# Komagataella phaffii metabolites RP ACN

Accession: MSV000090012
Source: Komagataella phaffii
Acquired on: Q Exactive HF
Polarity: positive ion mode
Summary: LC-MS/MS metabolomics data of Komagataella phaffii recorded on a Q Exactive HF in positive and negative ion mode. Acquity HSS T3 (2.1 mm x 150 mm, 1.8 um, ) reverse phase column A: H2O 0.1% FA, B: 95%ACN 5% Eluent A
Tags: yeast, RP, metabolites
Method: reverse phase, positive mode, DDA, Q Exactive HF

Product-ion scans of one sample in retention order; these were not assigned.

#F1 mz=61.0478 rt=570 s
53.2843 (14), 56.5316 (14), 58.7361 (15), 61.0479 (999)

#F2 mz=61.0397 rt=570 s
61.0398 (842), 61.0415 (155), 61.0479 (999), 61.0779 (39), 61.0843 (301)

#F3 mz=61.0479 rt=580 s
52.3067 (14), 56.6008 (15), 61.0479 (999)

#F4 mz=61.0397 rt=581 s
61.0398 (804), 61.0415 (163), 61.0479 (999), 61.0779 (46), 61.0843 (277)

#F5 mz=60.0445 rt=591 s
52.1543 (999)

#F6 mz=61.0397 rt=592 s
57.8889 (24), 58.3457 (27), 61.0398 (999), 61.0416 (270)

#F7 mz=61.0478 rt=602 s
56.7812 (15), 56.8037 (14), 59.4743 (16), 61.0479 (999)

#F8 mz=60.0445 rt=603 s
54.4592 (940), 57.1925 (887), 58.0025 (999)

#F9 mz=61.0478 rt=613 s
61.0398 (637), 61.0415 (193), 61.0479 (999), 61.0779 (35), 61.0843 (259)

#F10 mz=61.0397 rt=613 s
50.7713 (27), 55.6897 (21), 57.8902 (24), 58.8719 (20), 61.0398 (999), 61.0415 (225)

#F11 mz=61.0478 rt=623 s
51.7935 (18), 52.4691 (19), 61.0478 (999)

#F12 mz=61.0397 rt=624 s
50.2333 (28), 51.6300 (24), 55.1542 (23), 56.1803 (31), 58.3937 (26), 61.0397 (999), 61.0415 (286)

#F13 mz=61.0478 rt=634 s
53.4070 (15), 53.8723 (18), 56.1833 (16), 58.9197 (15), 59.2357 (20), 61.0478 (999)

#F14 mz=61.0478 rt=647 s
56.6580 (15), 61.0479 (999)

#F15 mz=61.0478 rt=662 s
53.2838 (19), 57.8138 (21), 61.0479 (999)

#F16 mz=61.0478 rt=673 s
50.4479 (15), 51.8156 (18), 57.0601 (15), 57.9187 (18), 61.0479 (999)

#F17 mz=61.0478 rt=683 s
50.5268 (18), 57.6456 (18), 59.2252 (17), 61.0479 (999)

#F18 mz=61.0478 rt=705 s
58.4592 (15), 58.7753 (15), 61.0479 (999)

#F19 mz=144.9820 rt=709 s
52.9070 (45), 61.9670 (37), 62.9292 (244), 66.0349 (40), 100.0756 (97), 103.9555 (60), 121.9661 (999), 140.1101 (50), 144.9820 (264)

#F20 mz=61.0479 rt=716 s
51.0966 (16), 55.0958 (19), 56.3837 (16), 61.0479 (999)

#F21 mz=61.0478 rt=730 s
56.3382 (19), 61.0479 (999)

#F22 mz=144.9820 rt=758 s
62.9291 (317), 72.0440 (42), 74.9926 (39), 87.9437 (36), 92.0189 (39), 100.0756 (49), 103.9556 (40), 121.9660 (999), 134.8977 (40), 144.9820 (290)

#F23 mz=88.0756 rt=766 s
58.0653 (140), 60.0809 (123), 70.0651 (261), 71.0490 (21), 88.0756 (999)

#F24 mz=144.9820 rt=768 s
62.9291 (294), 72.0997 (33), 86.0601 (62), 94.0889 (34), 99.8887 (32), 100.0754 (48), 103.9552 (45), 121.9660 (999), 144.9819 (240)

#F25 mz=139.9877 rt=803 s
57.9350 (235), 74.0964 (45), 92.0020 (27), 98.9610 (49), 116.9718 (999), 135.0179 (26), 139.9877 (200)

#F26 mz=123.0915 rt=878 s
50.0040 (6), 55.0544 (7), 67.0542 (49), 79.0541 (13), 81.0060 (7), 81.0698 (54), 82.0651 (39), 93.0697 (15), 95.0855 (36), 105.0698 (10), 123.0915 (999)

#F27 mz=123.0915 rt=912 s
67.0543 (15), 79.0541 (6), 81.0698 (19), 82.0651 (31), 95.0855 (12), 105.0698 (7), 123.0916 (999)

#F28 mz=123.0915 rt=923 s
67.0543 (10), 79.0541 (5), 81.0698 (14), 82.0650 (37), 95.0855 (13), 123.0915 (999)

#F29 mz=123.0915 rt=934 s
67.0543 (8), 81.0699 (10), 82.0651 (36), 95.0856 (10), 123.0916 (999)

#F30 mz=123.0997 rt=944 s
67.0542 (39), 81.0698 (32), 82.0651 (120), 95.0855 (33), 123.0993 (999)
